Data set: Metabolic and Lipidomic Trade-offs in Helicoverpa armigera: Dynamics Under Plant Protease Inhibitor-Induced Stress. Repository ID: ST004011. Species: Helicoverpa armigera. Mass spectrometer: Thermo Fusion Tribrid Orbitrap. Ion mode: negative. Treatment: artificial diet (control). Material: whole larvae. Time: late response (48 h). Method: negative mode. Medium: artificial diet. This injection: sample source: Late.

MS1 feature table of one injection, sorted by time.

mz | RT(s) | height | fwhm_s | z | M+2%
466.294 | 255 | 4.8e4 | 18 | 1 | -
492.309 | 255 | 1.9e4 | 16 | - | -
583.342 | 255 | 1.6e4 | 14 | - | -
268.779 | 257 | 1.2e4 | 117 | - | -
453.195 | 259 | 1.9e4 | 28 | - | -
498.192 | 260 | 4.2e4 | 18 | 1 | -
487.289 | 260 | 3.4e4 | 16 | - | -
436.192 | 260 | 3.2e4 | 20 | - | -
452.187 | 260 | 2.7e4 | 18 | - | -
488.163 | 260 | 1.6e4 | 18 | - | -
566.179 | 260 | 1.4e4 | 13 | - | -
541.204 | 260 | 1.3e4 | 13 | - | -
598.274 | 260 | 1.0e4 | 21 | - | -
543.201 | 260 | 9.8e3 | 13 | - | -
644.851 | 262 | 1.9e4 | 70 | - | -
312.254 | 262 | 1.8e4 | 15 | - | -
734.829 | 262 | 1.5e4 | 66 | - | -
509.348 | 262 | 1.5e4 | 18 | 1 | -
780.826 | 262 | 9.6e3 | 55 | - | -
360.714 | 266 | 2.4e4 | 112 | - | -
362.714 | 266 | 2.3e4 | 110 | - | -
712.838 | 266 | 1.4e4 | 34 | - | -
464.314 | 267 | 8.6e4 | 18 | 1 | -
301.217 | 267 | 5.6e4 | 16 | 1 | -
539.335 | 267 | 1.4e4 | 12 | - | -
446.140 | 267 | 1.2e4 | 12 | - | -
364.285 | 267 | 9.5e3 | 14 | - | -
410.273 | 271 | 4.0e4 | 16 | 1 | -
382.296 | 273 | 2.7e4 | 16 | 1 | -
708.827 | 273 | 1.8e4 | 95 | - | -
725.427 | 273 | 1.3e4 | 14 | 1 | -
621.401 | 273 | 1.2e4 | 16 | 1 | -
341.269 | 273 | 1.1e4 | 21 | - | -
443.301 | 273 | 9.9e3 | 25 | - | -
773.448 | 275 | 5.4e4 | 14 | 1 | 16
727.443 | 275 | 2.1e4 | 14 | 1 | -
763.419 | 275 | 2.0e4 | 14 | 1 | 31
710.373 | 275 | 1.3e4 | 16 | - | -
390.301 | 275 | 1.1e4 | 12 | - | -
489.307 | 276 | 4.0e4 | 23 | 1 | -
690.471 | 276 | 2.6e4 | 23 | 1 | -
462.879 | 276 | 2.6e4 | 167 | - | -
508.876 | 276 | 2.0e4 | 110 | - | -
304.914 | 276 | 1.2e4 | 80 | - | -
662.829 | 276 | 1.2e4 | 102 | - | -
372.901 | 276 | 1.0e4 | 116 | - | -
576.864 | 278 | 2.1e4 | 109 | - | -
804.503 | 278 | 1.6e4 | 18 | - | -
444.312 | 278 | 1.3e4 | 14 | - | -
406.145 | 280 | 3.2e4 | 16 | - | -
300.902 | 280 | 1.2e4 | 98 | - | -
365.231 | 280 | 1.1e4 | 12 | - | -
533.326 | 280 | 9.5e3 | 12 | - | -
377.142 | 282 | 8.5e4 | 14 | 1 | -
422.140 | 282 | 6.9e4 | 16 | 1 | -
504.864 | 282 | 3.1e4 | 102 | - | -
378.151 | 282 | 2.9e4 | 14 | - | -
447.307 | 282 | 2.4e4 | 14 | - | -
440.889 | 282 | 2.2e4 | 107 | - | -
277.217 | 283 | 7.5e4 | 20 | 1 | -
334.252 | 283 | 4.6e4 | 12 | 1 | 36
344.280 | 283 | 2.6e4 | 14 | - | -
393.137 | 283 | 1.0e4 | 9 | - | -
611.299 | 285 | 5.2e4 | 12 | 1 | 29
689.315 | 285 | 2.5e4 | 12 | 1 | -
638.318 | 285 | 2.3e4 | 11 | - | -
406.257 | 285 | 1.4e4 | 12 | - | -
609.401 | 285 | 1.1e4 | 12 | - | -
360.974 | 285 | 9.9e3 | 96 | - | -
735.305 | 285 | 9.8e3 | 9 | - | -
384.884 | 285 | 9.7e3 | 135 | - | -
437.258 | 289 | 1.3e4 | 25 | - | -
506.861 | 289 | 9.8e3 | 96 | - | -
704.336 | 290 | 7.6e4 | 14 | - | -
772.324 | 290 | 4.6e4 | 16 | - | -
840.312 | 290 | 3.3e4 | 14 | 1 | -
976.287 | 290 | 1.5e4 | 18 | 1 | -
626.321 | 290 | 1.1e4 | 14 | - | -
407.202 | 292 | 2.9e4 | 23 | - | -
658.431 | 292 | 2.2e4 | 18 | - | -
631.400 | 292 | 1.6e4 | 12 | 1 | -
724.412 | 292 | 1.5e4 | 14 | - | -
326.270 | 292 | 1.3e4 | 18 | - | -
745.453 | 294 | 2.6e4 | 18 | 1 | -
759.386 | 294 | 1.9e4 | 18 | 1 | -
837.402 | 294 | 1.8e4 | 20 | 1 | -
543.178 | 294 | 1.7e4 | 21 | - | -
739.454 | 294 | 1.5e4 | 18 | - | -
611.165 | 294 | 1.3e4 | 21 | - | -
694.308 | 294 | 1.1e4 | 14 | - | -
339.215 | 296 | 6.1e4 | 25 | 1 | -
475.190 | 296 | 2.3e4 | 21 | - | -
714.405 | 296 | 1.6e4 | 16 | 1 | -
717.491 | 296 | 1.2e4 | 27 | - | -
949.605 | 298 | 2.3e4 | 12 | 1 | -
927.657 | 298 | 2.0e4 | 14 | 1 | -
725.439 | 298 | 1.7e4 | 16 | 1 | -
813.410 | 298 | 1.7e4 | 18 | 1 | -
626.345 | 298 | 1.2e4 | 11 | - | -
1141.712 | 298 | 1.1e4 | 11 | - | -
